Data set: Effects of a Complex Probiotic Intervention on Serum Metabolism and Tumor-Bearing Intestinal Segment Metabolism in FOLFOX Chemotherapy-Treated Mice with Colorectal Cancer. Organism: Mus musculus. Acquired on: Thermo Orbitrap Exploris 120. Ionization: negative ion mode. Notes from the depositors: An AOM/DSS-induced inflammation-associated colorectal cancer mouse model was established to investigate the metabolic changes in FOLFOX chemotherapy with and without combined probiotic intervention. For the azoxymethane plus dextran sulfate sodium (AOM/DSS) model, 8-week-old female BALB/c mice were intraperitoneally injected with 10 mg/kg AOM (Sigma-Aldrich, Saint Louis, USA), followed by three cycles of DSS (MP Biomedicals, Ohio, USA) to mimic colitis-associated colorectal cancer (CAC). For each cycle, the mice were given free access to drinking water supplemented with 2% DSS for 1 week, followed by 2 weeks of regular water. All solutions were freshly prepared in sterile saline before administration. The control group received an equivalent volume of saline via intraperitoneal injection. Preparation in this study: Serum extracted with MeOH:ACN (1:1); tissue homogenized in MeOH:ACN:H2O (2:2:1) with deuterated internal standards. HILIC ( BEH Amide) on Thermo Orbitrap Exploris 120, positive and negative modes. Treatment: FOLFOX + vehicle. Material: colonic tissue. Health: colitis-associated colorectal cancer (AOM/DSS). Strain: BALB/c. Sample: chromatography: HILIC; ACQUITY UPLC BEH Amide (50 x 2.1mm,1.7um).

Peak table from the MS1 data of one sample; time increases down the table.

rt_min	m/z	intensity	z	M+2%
1.61	263.076	7.6e5	2	-
1.61	874.661	6.3e5	-	-
1.61	872.646	5.7e5	1	-
1.61	176.038	5.2e5	-	-
1.61	514.241	4.7e5	-	-
1.61	296.606	2.2e5	-	-
1.61	114.056	2.0e5	-	-
1.61	850.646	1.5e5	-	-
1.61	402.194	1.5e5	-	-
1.61	867.656	1.4e5	-	-
1.62	172.097	1.3e6	-	-
1.62	468.183	5.9e5	1	-
1.62	155.020	3.7e5	-	-
1.62	162.939	3.6e5	-	-
1.62	354.039	3.5e5	-	-
1.62	155.983	2.8e5	-	-
1.62	764.597	2.7e5	-	-
1.62	442.174	2.5e5	-	-
1.62	843.658	1.7e5	-	-
1.62	247.054	1.6e5	-	-
1.62	198.017	1.3e5	-	-
1.64	273.006	1.1e6	-	-
1.64	333.111	7.1e5	-	-
1.64	396.106	3.0e5	-	-
1.64	443.174	1.7e5	-	-
1.64	187.050	1.7e5	-	-
1.64	259.012	1.6e5	-	-
1.65	223.081	1.6e6	1	-
1.65	528.298	1.2e6	1	-
1.65	199.037	1.0e6	-	-
1.65	117.055	9.5e5	-	-
1.65	88.004	5.7e5	-	-
1.65	142.025	4.5e5	-	-
1.65	201.034	3.8e5	-	-
1.65	213.066	3.6e5	-	-
1.65	208.061	3.3e5	-	-
1.65	221.083	2.6e5	-	-
1.65	192.958	2.0e5	-	-
1.65	294.048	1.8e5	-	-
1.65	345.169	1.8e5	-	-
